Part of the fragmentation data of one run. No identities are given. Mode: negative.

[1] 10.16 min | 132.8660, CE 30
mz | height
132.8660 | 100
115.9188 | 1
115.0018 | 1
107.0344 | 12
106.0392 | 1
92.0236 | 4
91.0281 | 1
71.0120 | 1
65.0127 | 2

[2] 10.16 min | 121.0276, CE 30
mz | height
121.0277 | 100
108.0196 | 1
94.0280 | 18
93.0326 | 1
79.0284 | 1
67.0283 | 1
66.0330 | 1

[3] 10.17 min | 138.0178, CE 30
mz | height
138.0178 | 100
109.0228 | 2
108.0198 | 29
94.9151 | 1
94.0362 | 4
93.0326 | 1

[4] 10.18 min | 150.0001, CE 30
mz | height
150.0001 | 100
136.0146 | 3
123.0182 | 3
118.8979 | 1
109.0388 | 5
108.0548 | 3
108.0185 | 3
107.0483 | 1
101.0224 | 1
91.0282 | 2
83.0231 | 1
71.0118 | 1
67.0283 | 2
65.0127 | 2

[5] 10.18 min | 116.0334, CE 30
mz | height
116.0335 | 15
99.9239 | 88
99.0069 | 10
90.0077 | 6
89.0126 | 8
88.0385 | 4
74.0230 | 8
73.0277 | 100
65.0127 | 5

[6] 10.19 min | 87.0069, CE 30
mz | height
87.0069 | 100
69.0390 | 13
59.0122 | 3

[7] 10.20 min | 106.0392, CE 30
mz | height
106.0392 | 100
87.9233 | 2
65.9966 | 3
65.0127 | 25
64.0175 | 10
64.0050 | 2

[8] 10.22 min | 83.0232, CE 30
mz | height
83.0232 | 100
67.9999 | 1
66.9574 | 5
55.9999 | 1

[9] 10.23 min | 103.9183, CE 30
mz | height
103.9183 | 100
87.9236 | 3
75.0070 | 7
72.9914 | 8
64.0175 | 1
59.0119 | 3

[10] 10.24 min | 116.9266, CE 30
mz | height
116.9266 | 100
100.9239 | 2
99.9239 | 14
99.0069 | 1
90.0078 | 1
74.0229 | 1
73.0277 | 16
69.1012 | 1

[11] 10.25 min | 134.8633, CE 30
mz | height
134.8635 | 100
106.0391 | 1
92.0236 | 13
65.0126 | 1

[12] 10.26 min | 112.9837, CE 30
mz | height
112.9838 | 5
85.0278 | 9
72.0073 | 4
71.0231 | 5
69.0329 | 10
68.9939 | 100

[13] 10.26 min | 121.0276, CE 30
mz | height
121.0276 | 100
108.0196 | 2
94.0280 | 17
93.0330 | 1
79.0284 | 1
67.0283 | 1
66.0332 | 1
65.9967 | 1

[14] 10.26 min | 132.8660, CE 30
mz | height
132.8660 | 100
115.9188 | 2
115.0018 | 2
107.0344 | 16
107.0236 | 3
106.0390 | 1
92.0236 | 5
91.0284 | 2
71.0120 | 1
68.0684 | 2
68.0644 | 1
65.0127 | 3

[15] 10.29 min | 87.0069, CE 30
mz | height
87.0431 | 2
87.0069 | 100
86.9534 | 3
86.8993 | 2

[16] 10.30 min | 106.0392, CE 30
mz | height
106.0392 | 100
87.9235 | 2
79.0283 | 1
65.9968 | 3
65.0127 | 20
64.0175 | 11
64.0048 | 2

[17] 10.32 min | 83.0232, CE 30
mz | height
83.0232 | 100
69.1013 | 1
66.9575 | 3

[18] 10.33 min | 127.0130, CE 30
mz | height
127.0130 | 100
97.0160 | 6
86.0230 | 10
85.0387 | 29
84.0437 | 11
82.0280 | 58
69.9450 | 10
69.9415 | 13
58.0276 | 9

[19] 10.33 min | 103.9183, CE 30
mz | height
103.9184 | 100
87.9237 | 1
75.0069 | 11
72.9913 | 13
59.0121 | 5

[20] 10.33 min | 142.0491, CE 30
mz | height
142.0492 | 100
122.9955 | 4
116.0234 | 8
115.1404 | 4
115.0288 | 6
114.0542 | 9
99.0796 | 7
99.0433 | 7
92.1055 | 4
76.0863 | 4
61.9385 | 4

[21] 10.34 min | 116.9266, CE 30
mz | height
116.9267 | 100
100.9240 | 1
99.9239 | 15
99.0070 | 2
90.0080 | 1
74.0228 | 1
73.0277 | 16
72.0072 | 1

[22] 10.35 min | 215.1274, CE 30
mz | height
215.1274 | 100
198.1199 | 4
197.1167 | 36
186.8960 | 56
168.8852 | 9
157.8611 | 4
154.1304 | 3
153.1266 | 27
125.8713 | 4
122.8923 | 42
61.9866 | 7

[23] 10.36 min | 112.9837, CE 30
mz | height
112.9836 | 6
85.0277 | 10
72.0073 | 5
69.0327 | 7
68.9939 | 100

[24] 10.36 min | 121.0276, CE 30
mz | height
121.0276 | 100
108.0199 | 1
95.0232 | 1
94.0280 | 16
93.0325 | 1
79.0283 | 1
67.0282 | 1
66.0331 | 1
65.9967 | 1

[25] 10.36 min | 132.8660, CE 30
mz | height
132.8660 | 100
115.9186 | 2
115.0017 | 1
107.0344 | 12
107.0238 | 2
106.0391 | 1
92.0235 | 3
91.0282 | 1
65.0127 | 2

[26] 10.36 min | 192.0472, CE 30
mz | height
192.0480 | 3
145.8603 | 5
103.9470 | 5
102.9469 | 6
90.9317 | 8
74.0052 | 100
71.9895 | 5

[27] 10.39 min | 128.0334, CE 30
mz | height
128.0334 | 100
101.0225 | 3
85.0277 | 10
84.0436 | 1
82.0280 | 3

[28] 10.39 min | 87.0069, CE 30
mz | height
87.0069 | 100
59.0121 | 4

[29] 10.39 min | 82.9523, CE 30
mz | height
82.9523 | 100
66.9575 | 4

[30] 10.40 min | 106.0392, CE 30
mz | height
106.0392 | 100
87.9236 | 2
65.9968 | 2
65.0127 | 18
64.0175 | 12
64.0048 | 2

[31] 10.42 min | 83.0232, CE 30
mz | height
83.0232 | 100
69.1006 | 1
66.9575 | 5

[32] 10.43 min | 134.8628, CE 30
mz | height
134.8635 | 100
93.0269 | 1
92.0236 | 12
65.0126 | 1

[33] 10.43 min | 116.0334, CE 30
mz | height
116.0334 | 10
99.9239 | 93
99.0067 | 9
98.0227 | 5
90.0079 | 4
89.0126 | 6
74.0228 | 5
73.0277 | 100
72.0434 | 4
59.0119 | 4

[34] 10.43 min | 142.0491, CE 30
mz | height
142.0489 | 100
116.0229 | 4
114.0542 | 7
99.0430 | 16
66.9403 | 4

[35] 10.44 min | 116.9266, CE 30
mz | height
116.9267 | 100
100.9239 | 1
99.9239 | 15
99.0071 | 1
90.0079 | 1
74.0228 | 1
73.0277 | 15

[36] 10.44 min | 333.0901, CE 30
mz | height
265.1484 | 4
193.0512 | 5
192.0472 | 95
180.0630 | 3
135.9232 | 4
74.0052 | 100

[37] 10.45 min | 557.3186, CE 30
mz | height
528.2708 | 3
303.2314 | 11
281.2475 | 4
61.9866 | 100

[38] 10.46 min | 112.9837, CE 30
mz | height
112.9836 | 6
85.0278 | 10
71.0231 | 5
69.0328 | 11
68.9940 | 100

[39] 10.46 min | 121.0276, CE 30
mz | height
121.0276 | 100
108.0197 | 1
94.0280 | 17
93.0328 | 1
79.0283 | 1
66.0332 | 1
61.9865 | 1

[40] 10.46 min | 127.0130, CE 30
mz | height
127.0130 | 100
86.0226 | 7
85.0389 | 35
84.0436 | 12
83.0483 | 9
82.0280 | 57
69.9455 | 14

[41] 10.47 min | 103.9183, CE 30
mz | height
103.9184 | 100
94.9095 | 1
87.9235 | 2
75.0070 | 13
72.9912 | 14
64.0175 | 1
64.0049 | 1
59.0120 | 6

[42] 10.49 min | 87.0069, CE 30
mz | height
87.0069 | 100
73.1295 | 2
69.3026 | 4
69.2989 | 4
59.4770 | 2
59.0120 | 3

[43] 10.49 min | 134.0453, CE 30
mz | height
134.0453 | 100
107.0344 | 18
92.0236 | 19
65.0126 | 2

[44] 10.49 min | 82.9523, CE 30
mz | height
82.9523 | 100
67.9997 | 1
66.9575 | 4
56.0000 | 1

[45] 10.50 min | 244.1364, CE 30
mz | height
244.1356 | 14
227.1546 | 4
200.9846 | 13
197.9043 | 35
127.0859 | 5
124.8895 | 5
69.0409 | 15
61.9866 | 100
59.9883 | 3

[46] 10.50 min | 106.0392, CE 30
mz | height
106.0392 | 100
87.9235 | 1
65.9967 | 2
65.0127 | 20
64.0175 | 9
64.0050 | 2

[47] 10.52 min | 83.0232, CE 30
mz | height
83.0232 | 100
67.9997 | 1
66.9575 | 5

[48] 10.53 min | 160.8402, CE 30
mz | height
160.8404 | 100
143.8638 | 3
134.0341 | 5
131.0331 | 12
118.0280 | 3
89.0227 | 3
87.0068 | 2
85.0277 | 15
83.0121 | 5
81.0326 | 2
73.0277 | 11
71.0120 | 6
61.9866 | 6
59.0121 | 14

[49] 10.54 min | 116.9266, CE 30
mz | height
116.9267 | 100
100.9242 | 1
99.9240 | 16
99.0068 | 1
90.0081 | 1
73.0277 | 12

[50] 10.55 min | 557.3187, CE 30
mz | height
528.2711 | 3
303.2315 | 7
281.2468 | 4
152.9938 | 3
61.9866 | 100

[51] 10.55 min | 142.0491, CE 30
mz | height
142.0491 | 100
114.0544 | 6
99.0434 | 6
85.0277 | 7
60.9906 | 4

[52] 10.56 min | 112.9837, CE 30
mz | height
112.9837 | 7
85.0276 | 6
69.0327 | 8
68.9940 | 100

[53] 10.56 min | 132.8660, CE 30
mz | height
132.8660 | 100
115.9190 | 2
115.0018 | 2
107.0344 | 12
107.0232 | 1
106.0392 | 1
92.0236 | 3
91.0283 | 1
65.0127 | 2

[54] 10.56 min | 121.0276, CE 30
mz | height
121.0277 | 100
108.0198 | 2
94.0280 | 17
93.0326 | 1
79.0283 | 1
67.0283 | 1
66.0331 | 1
65.9967 | 1

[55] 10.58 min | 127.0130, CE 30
mz | height
127.0131 | 100
96.0160 | 6
86.0227 | 7
85.0390 | 12
84.0436 | 26
83.0485 | 8
83.0124 | 7
82.0281 | 44

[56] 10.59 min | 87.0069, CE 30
mz | height
87.0069 | 100
79.2040 | 2
69.3038 | 5
69.3002 | 4
62.5200 | 2
59.0119 | 4

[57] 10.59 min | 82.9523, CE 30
mz | height
82.9523 | 100
66.9574 | 4

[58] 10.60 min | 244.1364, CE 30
mz | height
244.1374 | 10
209.0319 | 5
200.9841 | 20
197.9049 | 49
125.8971 | 8
106.0389 | 6
95.0708 | 5
84.0591 | 5
64.0882 | 5
61.9866 | 100

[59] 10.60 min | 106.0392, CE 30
mz | height
106.0392 | 100
65.9967 | 2
65.0128 | 20
64.0175 | 10

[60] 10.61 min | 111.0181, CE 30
mz | height
111.0181 | 100
70.0280 | 1
68.0122 | 4
67.0282 | 3
59.0120 | 3

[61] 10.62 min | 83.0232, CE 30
mz | height
83.0232 | 100
69.1000 | 1
66.9575 | 5

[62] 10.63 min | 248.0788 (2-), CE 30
mz | height
248.0786 | 100
200.4986 | 2
191.0080 | 2
184.9985 | 3
184.5026 | 6
184.0001 | 22
176.9926 | 2
99.9238 | 2
61.9864 | 2

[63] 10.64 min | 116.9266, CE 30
mz | height
116.9267 | 100
100.9241 | 2
99.9239 | 14
99.0067 | 1
90.0079 | 1
73.0277 | 11

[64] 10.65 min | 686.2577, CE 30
mz | height
581.2360 | 6
580.2322 | 19
536.2423 | 12
253.2160 | 28
230.1367 | 6
229.1331 | 10
224.0680 | 4
192.0477 | 5
190.9268 | 35
168.0414 | 11
146.9368 | 100
145.9398 | 4
102.9469 | 60
78.9572 | 20

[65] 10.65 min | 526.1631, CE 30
mz | height
526.1650 | 17
329.2471 | 29
301.2162 | 28
289.1188 | 10
255.1128 | 9
245.1283 | 7
236.0374 | 45
192.0473 | 100
158.0593 | 19
152.9942 | 10
127.0857 | 20
117.9950 | 11
78.9571 | 7
74.0052 | 72

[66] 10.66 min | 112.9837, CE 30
mz | height
85.0275 | 7
69.0329 | 11
68.9939 | 100

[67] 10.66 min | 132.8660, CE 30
mz | height
132.8660 | 100
115.9188 | 3
115.0018 | 1
107.0344 | 14
107.0238 | 2
106.0391 | 2
92.0236 | 3
91.0283 | 1
71.0120 | 1
65.0128 | 2

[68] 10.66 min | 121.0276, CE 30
mz | height
121.0276 | 100
108.0199 | 1
95.0232 | 1
94.0280 | 18
93.0325 | 1
79.0282 | 1
67.0282 | 1
66.0330 | 1
65.9967 | 1

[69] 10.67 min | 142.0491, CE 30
mz | height
142.0492 | 100
104.0087 | 4
99.0432 | 17
71.0481 | 5
71.0442 | 4
58.0279 | 5

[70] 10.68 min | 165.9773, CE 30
mz | height
165.9773 | 100
152.0101 | 1
134.0053 | 4
125.8713 | 1
124.0499 | 1
124.0385 | 1
122.0594 | 2
122.0310 | 1
118.8977 | 1
66.0330 | 1
57.9741 | 1

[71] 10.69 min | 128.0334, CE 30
mz | height
128.0334 | 100
101.0224 | 3
85.0276 | 10
84.0435 | 1
82.0280 | 1

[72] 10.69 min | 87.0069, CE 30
mz | height
87.0069 | 100
59.0120 | 4

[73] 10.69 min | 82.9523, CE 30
mz | height
82.9523 | 100
66.9574 | 5

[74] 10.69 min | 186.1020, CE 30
mz | height
186.1019 | 100
170.0705 | 8
157.8815 | 1
145.0752 | 2
142.0935 | 1
141.1265 | 1
139.8709 | 3
125.0953 | 21
121.0501 | 1
99.9238 | 1
97.9676 | 1
97.0638 | 1
61.9865 | 1
59.0121 | 2

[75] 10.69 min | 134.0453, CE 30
mz | height
134.0453 | 100
107.0344 | 21
92.0235 | 19
65.0127 | 3

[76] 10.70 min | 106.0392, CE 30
mz | height
106.0392 | 100
65.9967 | 2
65.0128 | 19
64.0175 | 11
64.0048 | 1

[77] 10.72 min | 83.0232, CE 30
mz | height
83.0232 | 100
67.5267 | 5
66.9574 | 5

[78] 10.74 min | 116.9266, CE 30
mz | height
116.9266 | 100
100.9240 | 2
99.9239 | 14
99.0066 | 1
90.0077 | 1
73.0277 | 10

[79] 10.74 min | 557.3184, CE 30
mz | height
303.2317 | 7
281.2473 | 4
61.9866 | 100

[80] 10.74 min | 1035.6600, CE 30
mz | height
540.3286 | 11
481.3113 | 14
480.3076 | 100
256.2350 | 9
255.2318 | 96
224.0679 | 9

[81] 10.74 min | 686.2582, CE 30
mz | height
581.2372 | 5
580.2321 | 23
536.2421 | 12
253.2160 | 27
229.1332 | 5
224.0681 | 4
192.0469 | 4
190.9268 | 41
168.0415 | 10
146.9367 | 100
145.9398 | 5
102.9469 | 56
78.9572 | 21
74.0049 | 3

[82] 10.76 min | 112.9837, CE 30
mz | height
112.9837 | 5
85.0277 | 5
71.0235 | 4
69.0327 | 8
68.9939 | 100

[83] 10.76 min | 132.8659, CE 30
mz | height
132.8660 | 100
115.9188 | 4
115.0017 | 1
107.0344 | 14
106.0391 | 1
92.0235 | 4
91.0283 | 1
71.0119 | 1
65.0126 | 2

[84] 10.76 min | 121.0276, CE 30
mz | height
121.0276 | 100
108.0198 | 1
94.0280 | 17
93.0327 | 1
79.0283 | 1
66.0330 | 1

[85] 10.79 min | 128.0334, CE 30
mz | height
128.0334 | 100
101.0226 | 4
85.0276 | 9
84.0437 | 1
82.0278 | 3

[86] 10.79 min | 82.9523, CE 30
mz | height
82.9523 | 100
66.9574 | 4

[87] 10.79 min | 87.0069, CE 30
mz | height
87.0069 | 100
69.3041 | 7
69.3010 | 2
59.0118 | 3

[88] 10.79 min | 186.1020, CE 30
mz | height
186.1018 | 100
170.0706 | 8
169.0849 | 2
160.0496 | 2
157.8809 | 1
145.0752 | 2
139.8705 | 1
125.0953 | 29
121.0500 | 2
114.0540 | 1
99.9240 | 2
97.9679 | 2
97.0640 | 2
59.0122 | 2

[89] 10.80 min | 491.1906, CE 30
mz | height
267.2314 | 3
150.0623 | 6
149.0590 | 100
105.0690 | 4

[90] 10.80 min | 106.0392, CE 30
mz | height
106.0392 | 100
87.9236 | 1
65.9968 | 2
65.0128 | 19
64.0175 | 10
64.0049 | 2

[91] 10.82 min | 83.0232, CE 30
mz | height
83.0232 | 100
67.9998 | 1
66.9574 | 6

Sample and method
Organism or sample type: Homo sapiens
Preparation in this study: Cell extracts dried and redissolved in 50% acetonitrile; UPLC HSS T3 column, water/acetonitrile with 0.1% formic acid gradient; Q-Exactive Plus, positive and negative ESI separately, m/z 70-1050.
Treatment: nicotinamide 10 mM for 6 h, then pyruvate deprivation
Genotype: SIRT3 knockdown (shSIRT3)
Material: colorectal cancer cells
Method: negative mode, HSS T3 reversed phase
Strain: RKO
Time: 72 h pyruvate deprivation
Title: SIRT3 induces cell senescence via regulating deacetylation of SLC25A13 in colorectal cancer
